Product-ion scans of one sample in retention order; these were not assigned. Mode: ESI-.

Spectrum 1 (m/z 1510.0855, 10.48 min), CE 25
strong (>30%): 303.2329 279.2329 766.5399 283.2641 742.5403
medium (5-30%): 480.3092 280.2369
weak (<5%): 259.2426 301.2151 743.5444

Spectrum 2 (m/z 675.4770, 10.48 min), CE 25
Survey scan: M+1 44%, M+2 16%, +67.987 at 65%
strong (>30%): 616.0184 321.6507 349.1143 321.8567 149.0623

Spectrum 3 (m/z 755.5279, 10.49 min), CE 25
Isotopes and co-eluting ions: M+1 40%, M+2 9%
strong (>30%): 281.2485 327.2330
medium (5-30%): 117.0353 279.2327 283.2418 301.2137 281.2811 333.2693 331.2667 332.2660

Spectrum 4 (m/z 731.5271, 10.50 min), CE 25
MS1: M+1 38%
strong (>30%): 281.2482 269.2488 282.2517 255.2326 270.2524 256.2361 279.2334 305.2490
medium (5-30%): 301.2197 253.2195

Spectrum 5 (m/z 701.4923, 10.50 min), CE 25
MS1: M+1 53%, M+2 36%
strong (>30%): 281.2475 140.0108 282.2520
medium (5-30%): 301.2249 318.3825 277.1263 530.1645 553.9719

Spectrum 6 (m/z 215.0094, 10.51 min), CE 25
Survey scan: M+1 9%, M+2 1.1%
strong (>30%): 215.0094
weak (<5%): 215.1278 214.9602

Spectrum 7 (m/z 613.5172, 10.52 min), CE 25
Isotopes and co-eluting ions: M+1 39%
strong (>30%): 226.6004 301.2185 481.3002 226.5765 115.8245 165.4300 95.4375

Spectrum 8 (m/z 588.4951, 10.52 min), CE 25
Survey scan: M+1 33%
strong (>30%): 301.2141 301.2492 398.3552 84.8823

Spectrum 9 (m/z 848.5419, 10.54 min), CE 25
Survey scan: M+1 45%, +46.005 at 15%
strong (>30%): 303.2328 780.5557 297.2797
medium (5-30%): 494.3267 788.5963 327.2326
weak (<5%): 259.2434 848.5529 281.2427 279.2337

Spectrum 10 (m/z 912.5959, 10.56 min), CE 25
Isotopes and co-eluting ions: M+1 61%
strong (>30%): 112.9846
medium (5-30%): 303.2329 297.2808 780.5564 301.2104
weak (<5%): 279.2335 776.5611 180.1522 108.1397

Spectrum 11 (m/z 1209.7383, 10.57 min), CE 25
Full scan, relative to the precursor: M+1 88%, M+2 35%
strong (>30%): 152.9949 1209.7303 279.2328
medium (5-30%): 433.2367 415.2248 78.9578 719.4700 303.2331 695.4650 457.2367

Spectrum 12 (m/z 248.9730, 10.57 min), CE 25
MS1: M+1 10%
strong (>30%): 248.9729
weak (<5%): 249.0351 249.0215

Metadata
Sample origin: Mus musculus
Instrument: Thermo Q Exactive Plus Orbitrap
This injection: method: negative mode, reversed phase C18; treatment: 24 h fasting, no NAC; genotype: wild type; material: liver; chromatography: Reversed phase; ACQUITY UPLC CSH C18 (100 x 2.1mm,1.7um)
Study: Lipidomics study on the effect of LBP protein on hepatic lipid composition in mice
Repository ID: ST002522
